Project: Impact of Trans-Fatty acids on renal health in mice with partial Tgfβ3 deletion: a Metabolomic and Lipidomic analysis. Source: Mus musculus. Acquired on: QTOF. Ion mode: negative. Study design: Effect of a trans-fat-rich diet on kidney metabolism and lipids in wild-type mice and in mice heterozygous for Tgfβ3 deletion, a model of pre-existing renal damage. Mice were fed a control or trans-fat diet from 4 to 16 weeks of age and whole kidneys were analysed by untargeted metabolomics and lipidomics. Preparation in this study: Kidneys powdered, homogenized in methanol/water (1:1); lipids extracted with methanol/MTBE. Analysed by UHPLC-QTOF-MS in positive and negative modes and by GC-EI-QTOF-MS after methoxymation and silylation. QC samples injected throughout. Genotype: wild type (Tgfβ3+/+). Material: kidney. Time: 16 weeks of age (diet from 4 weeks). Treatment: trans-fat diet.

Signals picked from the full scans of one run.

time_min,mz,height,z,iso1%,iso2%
25.79,184.921,1.2e3,-,-,-
25.79,147.896,1.1e3,-,-,-
25.79,296.991,1.0e3,-,-,-
25.81,373.954,3.5e3,-,-,-
25.81,375.950,1.5e3,-,-,-
25.81,328.956,1.3e3,-,-,-
25.81,607.039,1.3e3,-,-,-
25.83,160.842,3.1e3,-,-,-
25.83,619.775,1.0e3,-,-,-
25.84,72.939,1.1e3,-,-,-
25.84,800.115,1.1e3,-,-,-
25.86,188.934,3.1e3,-,-,-
25.86,321.941,1.1e3,-,-,-
25.89,608.800,1.0e3,-,-,-
25.91,800.955,1.3e3,-,-,-
25.91,297.827,1.3e3,-,-,-
25.91,484.815,1.2e3,-,-,-
25.91,550.973,1.1e3,-,-,-
25.94,129.937,1.6e3,-,-,-
25.94,512.974,1.3e3,-,-,-
25.94,205.984,1.2e3,-,-,-
25.96,219.952,1.9e3,-,-,-
25.96,95.953,1.4e3,-,-,-
25.98,173.909,1.2e3,-,-,-
25.98,233.944,1.1e3,-,-,-
25.98,486.799,1.1e3,-,-,-
25.98,441.817,1.0e3,-,-,-
25.99,325.903,1.5e3,-,-,-
25.99,330.895,1.3e3,-,-,-
25.99,484.805,1.0e3,-,-,-
26.01,303.861,1.1e3,-,-,-
26.01,341.108,1.1e3,-,-,-
26.01,239.947,1.0e3,-,-,-
26.01,120.897,1.0e3,-,-,-
26.03,254.988,1.1e3,-,-,-
26.03,473.284,1.1e3,-,-,-
26.03,341.859,1.1e3,-,-,-
26.04,426.968,1.8e3,-,-,-
26.04,218.985,1.4e3,-,-,-
26.04,236.928,1.1e3,-,-,-
